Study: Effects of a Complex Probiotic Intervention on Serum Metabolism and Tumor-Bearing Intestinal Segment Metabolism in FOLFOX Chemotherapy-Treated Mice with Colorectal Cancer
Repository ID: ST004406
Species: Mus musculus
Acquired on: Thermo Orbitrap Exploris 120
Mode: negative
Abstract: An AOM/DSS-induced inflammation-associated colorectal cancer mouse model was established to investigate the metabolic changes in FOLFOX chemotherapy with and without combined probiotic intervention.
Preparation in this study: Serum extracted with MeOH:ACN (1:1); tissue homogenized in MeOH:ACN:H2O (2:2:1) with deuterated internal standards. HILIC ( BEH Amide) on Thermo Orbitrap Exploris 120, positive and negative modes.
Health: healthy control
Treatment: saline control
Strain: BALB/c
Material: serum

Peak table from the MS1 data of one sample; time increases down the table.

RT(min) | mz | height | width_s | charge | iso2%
2.19 | 245.083 | 2.0e5 | 4 | - | -
2.19 | 816.572 | 1.5e5 | 14 | - | -
2.19 | 311.184 | 1.2e5 | 4 | - | -
2.19 | 230.996 | 1.2e5 | 6 | - | -
2.19 | 241.118 | 1.1e5 | 3 | - | -
2.19 | 116.035 | 6.0e4 | 11 | - | -
2.19 | 204.066 | 4.7e4 | 6 | - | -
2.19 | 223.027 | 4.1e4 | 33 | - | -
2.19 | 120.020 | 3.0e4 | 10 | - | -
2.19 | 255.821 | 2.7e4 | 10 | - | -
2.20 | 189.039 | 5.6e5 | 3 | - | -
2.20 | 287.056 | 3.7e5 | 3 | - | -
2.20 | 600.349 | 3.7e5 | 4 | - | -
2.20 | 573.314 | 2.6e5 | 4 | - | -
2.20 | 546.294 | 2.0e5 | 4 | 1 | 30
2.20 | 523.292 | 1.3e5 | 3 | - | -
2.20 | 144.045 | 1.1e5 | 10 | - | -
2.20 | 231.067 | 1.0e5 | 4 | - | -
2.20 | 243.898 | 8.2e4 | 13 | - | -
2.20 | 169.833 | 5.6e4 | 13 | - | -
2.20 | 257.938 | 4.3e4 | 15 | - | -
2.20 | 586.276 | 3.7e4 | 8 | - | -
2.20 | 133.050 | 3.6e4 | 6 | - | -
2.20 | 271.154 | 3.5e4 | 5 | - | -
2.20 | 842.587 | 3.1e4 | 9 | - | -
2.21 | 255.159 | 1.1e6 | 4 | 1 | -
2.21 | 496.302 | 9.5e5 | 3 | 1 | -
2.21 | 596.354 | 1.7e5 | 4 | - | -
2.21 | 237.185 | 5.5e4 | 6 | - | -
2.21 | 425.229 | 5.1e4 | 3 | - | -
2.21 | 92.025 | 3.5e4 | 4 | - | -
2.21 | 253.020 | 3.2e4 | 14 | - | -
2.21 | 321.169 | 2.6e4 | 4 | - | -
2.23 | 246.991 | 9.9e5 | 4 | - | -
2.23 | 556.324 | 3.9e5 | 3 | - | -
2.23 | 257.175 | 3.5e5 | 4 | 1 | -
2.23 | 277.110 | 2.3e5 | 3 | - | -
2.23 | 415.196 | 1.9e5 | 3 | - | -
2.23 | 302.054 | 9.5e4 | 3 | - | -
2.23 | 144.012 | 9.0e4 | 4 | - | -
2.23 | 279.126 | 7.2e4 | 3 | - | -
2.23 | 635.281 | 6.5e4 | 9 | - | -
2.23 | 157.011 | 5.7e4 | 4 | - | -
2.23 | 232.997 | 4.6e4 | 5 | - | -
2.24 | 117.055 | 1.2e5 | 6 | - | -
2.24 | 100.022 | 1.1e5 | 4 | - | -
2.24 | 173.025 | 1.1e5 | 13 | - | -
2.24 | 165.836 | 9.9e4 | 16 | - | -
2.24 | 564.328 | 8.8e4 | 4 | - | -
2.24 | 165.076 | 7.5e4 | 4 | - | -
2.24 | 263.093 | 5.0e4 | 3 | - | -
2.24 | 161.026 | 4.6e4 | 4 | - | -
2.24 | 301.216 | 3.9e4 | 16 | - | -
2.24 | 207.050 | 3.7e4 | 8 | - | -
2.24 | 171.831 | 3.5e4 | 7 | - | -
2.24 | 243.967 | 3.3e4 | 4 | - | -
2.24 | 302.038 | 3.1e4 | 15 | - | -
2.24 | 245.046 | 3.0e4 | 8 | - | -
2.24 | 327.252 | 2.7e4 | 10 | - | -
2.25 | 263.112 | 3.1e5 | 3 | - | -
2.25 | 540.329 | 2.2e5 | 4 | 1 | -
2.25 | 127.001 | 1.7e5 | 7 | - | -
2.25 | 163.839 | 8.8e4 | 16 | - | -
2.25 | 211.946 | 5.7e4 | 15 | - | -
2.25 | 802.556 | 5.5e4 | 4 | - | -
2.25 | 159.027 | 4.5e4 | 5 | - | -
2.25 | 171.946 | 2.8e4 | 4 | - | -
2.25 | 747.563 | 2.3e4 | 3 | - | -
2.26 | 215.072 | 1.4e6 | 2 | - | -
2.26 | 214.076 | 3.4e5 | 6 | - | -
2.26 | 202.986 | 2.1e5 | 5 | 1 | -
2.26 | 468.271 | 2.1e5 | 3 | - | -
2.26 | 568.360 | 1.2e5 | 5 | 1 | -
2.26 | 188.971 | 9.3e4 | 4 | - | -
2.26 | 284.124 | 8.9e4 | 4 | - | -
2.26 | 142.974 | 4.8e4 | 6 | - | -
2.28 | 306.056 | 9.2e5 | 4 | 1 | -
2.28 | 242.077 | 4.8e5 | 4 | 1 | -
2.28 | 328.038 | 4.4e5 | 4 | 1 | -
2.28 | 253.143 | 2.0e5 | 7 | - | -
2.28 | 269.065 | 2.0e5 | 2 | - | -
2.28 | 350.063 | 1.2e5 | 3 | - | -
2.28 | 301.020 | 1.1e5 | 4 | - | -
2.28 | 344.012 | 1.0e5 | 4 | - | -
2.28 | 153.030 | 9.8e4 | 4 | - | -
2.28 | 158.118 | 8.9e4 | 4 | - | -
2.28 | 269.057 | 6.0e4 | 3 | - | -
2.28 | 189.112 | 5.6e4 | 4 | - | -
2.28 | 183.040 | 5.4e4 | 4 | - | -
2.28 | 187.009 | 4.9e4 | 5 | - | -
2.28 | 278.053 | 3.7e4 | 3 | - | -
2.28 | 303.017 | 3.1e4 | 3 | - | -
2.28 | 209.154 | 2.9e4 | 8 | - | -
2.28 | 593.440 | 2.7e4 | 6 | - | -
2.28 | 302.098 | 2.7e4 | 4 | - | -
2.28 | 115.076 | 2.2e4 | 14 | - | -
2.29 | 245.893 | 3.5e4 | 12 | - | -
2.29 | 167.836 | 3.5e4 | 6 | - | -
2.29 | 325.063 | 2.5e4 | 3 | - | -
2.29 | 187.071 | 2.2e4 | 8 | - | -
2.30 | 209.948 | 3.5e5 | 16 | 1 | -
2.30 | 249.185 | 1.7e5 | 5 | 1 | -
2.30 | 190.858 | 8.8e4 | 11 | - | -
2.30 | 570.375 | 8.4e4 | 3 | - | -
2.30 | 192.855 | 6.6e4 | 12 | - | -
2.30 | 599.317 | 2.6e4 | 5 | - | -
2.30 | 399.164 | 2.2e4 | 4 | - | -
2.31 | 393.263 | 1.7e5 | 5 | 1 | -
2.31 | 271.190 | 1.2e5 | 10 | 1 | -
2.31 | 346.140 | 3.8e4 | 5 | - | -
2.31 | 595.287 | 2.8e4 | 5 | - | -
2.33 | 307.154 | 1.8e5 | 5 | 1 | -
2.33 | 263.164 | 9.9e4 | 5 | 1 | -
2.33 | 245.083 | 3.4e4 | 6 | - | -
2.33 | 265.180 | 3.0e4 | 4 | - | -
2.34 | 216.980 | 3.0e5 | 4 | - | -
2.34 | 843.656 | 1.2e5 | 2 | - | -
2.34 | 137.024 | 5.8e4 | 8 | - | -
2.34 | 321.136 | 4.5e4 | 4 | - | -
2.34 | 194.045 | 3.2e4 | 3 | - | -
2.35 | 230.996 | 1.5e6 | 3 | 1 | 4
2.35 | 309.100 | 1.7e5 | 3 | - | -
2.35 | 357.134 | 6.9e4 | 5 | - | -
2.35 | 410.199 | 5.2e4 | 3 | - | -
2.35 | 268.952 | 4.3e4 | 3 | - | -
2.35 | 205.028 | 4.0e4 | 7 | - | -
2.35 | 252.978 | 3.7e4 | 3 | - | -
2.35 | 353.929 | 3.7e4 | 3 | - | -
2.35 | 94.925 | 2.4e4 | 5 | - | -
2.35 | 119.976 | 2.3e4 | 14 | - | -
2.37 | 277.072 | 2.0e5 | 10 | 1 | -
2.37 | 267.159 | 1.0e5 | 5 | - | -
2.37 | 345.136 | 7.3e4 | 4 | - | -
2.37 | 617.271 | 6.2e4 | 4 | - | -
2.37 | 276.076 | 4.4e4 | 11 | - | -
2.37 | 241.143 | 2.8e4 | 7 | - | -
2.37 | 227.102 | 2.6e4 | 3 | - | -
2.37 | 555.152 | 2.5e4 | 4 | - | -
2.37 | 159.064 | 2.2e4 | 19 | - | -
2.37 | 279.248 | 2.2e4 | 7 | - | -
2.38 | 269.175 | 4.7e5 | 5 | 1 | -
2.38 | 686.329 | 1.2e5 | 3 | 1 | -
2.38 | 223.169 | 5.9e4 | 5 | - | -
2.38 | 147.066 | 2.3e4 | 8 | - | -
2.39 | 662.329 | 2.0e5 | 3 | 1 | -
2.39 | 325.201 | 2.6e4 | 16 | - | -
2.39 | 530.278 | 2.4e4 | 5 | - | -
2.39 | 213.149 | 2.2e4 | 12 | - | -
2.40 | 257.175 | 3.2e5 | 6 | 1 | -
2.40 | 642.360 | 1.0e5 | 3 | 1 | -
2.40 | 295.154 | 5.3e4 | 5 | - | -
2.40 | 186.076 | 2.3e4 | 11 | - | -
2.42 | 283.077 | 4.9e5 | 6 | 1 | -
2.42 | 256.058 | 1.6e5 | 6 | - | -
2.42 | 364.211 | 7.1e4 | 3 | - | -
2.42 | 258.055 | 5.5e4 | 7 | - | -
2.42 | 192.958 | 3.2e4 | 17 | - | -
2.43 | 188.082 | 6.8e5 | 5 | 1 | -
2.43 | 638.329 | 1.9e5 | 3 | 1 | -
2.43 | 386.199 | 1.1e5 | 4 | 1 | -
2.43 | 614.329 | 1.1e5 | 3 | - | -
2.43 | 251.078 | 7.3e4 | 5 | - | -
2.44 | 525.033 | 9.9e4 | 3 | - | -
2.44 | 285.092 | 6.6e4 | 4 | - | -
2.44 | 262.012 | 5.3e4 | 3 | - | -
2.44 | 175.097 | 3.4e4 | 3 | - | -
2.44 | 144.102 | 3.3e4 | 4 | - | -
2.44 | 349.001 | 3.3e4 | 2 | - | -
2.44 | 273.090 | 3.1e4 | 3 | - | -
2.44 | 222.097 | 3.0e4 | 4 | - | -
2.45 | 643.287 | 4.1e5 | 3 | - | -
2.45 | 215.032 | 2.9e5 | 9 | 1 | 32
2.45 | 242.051 | 1.9e5 | 10 | - | -
2.45 | 261.087 | 9.3e4 | 3 | 1 | -
2.45 | 666.288 | 8.0e4 | 4 | - | -
2.45 | 309.169 | 7.8e4 | 4 | - | -
2.45 | 236.078 | 7.0e4 | 4 | - | -
2.45 | 412.182 | 4.9e4 | 4 | - | -
2.45 | 258.074 | 3.1e4 | 3 | - | -
2.45 | 265.180 | 2.9e4 | 4 | - | -
2.45 | 192.052 | 2.3e4 | 3 | - | -
2.45 | 299.073 | 2.2e4 | 3 | - | -
2.45 | 346.024 | 2.1e4 | 6 | - | -
2.46 | 103.035 | 1.0e6 | 4 | - | -
2.46 | 253.092 | 4.9e5 | 4 | 1 | -
2.46 | 130.050 | 3.9e5 | 4 | - | -
2.46 | 193.071 | 2.9e5 | 4 | - | -
2.46 | 622.303 | 2.1e5 | 3 | - | -
2.46 | 384.183 | 2.1e5 | 3 | 1 | -
2.46 | 701.289 | 1.9e5 | 3 | - | -
2.46 | 704.264 | 1.9e5 | 3 | - | -
2.46 | 206.048 | 1.7e5 | 4 | - | -
2.46 | 291.088 | 8.5e4 | 3 | - | -
2.46 | 336.071 | 7.2e4 | 3 | - | -
2.46 | 281.239 | 6.6e4 | 7 | - | -
2.46 | 229.048 | 4.4e4 | 3 | - | -
2.46 | 117.055 | 3.9e4 | 15 | - | -
2.46 | 293.139 | 3.5e4 | 3 | - | -
2.46 | 255.218 | 3.1e4 | 6 | - | -
2.46 | 251.095 | 3.0e4 | 4 | - | -
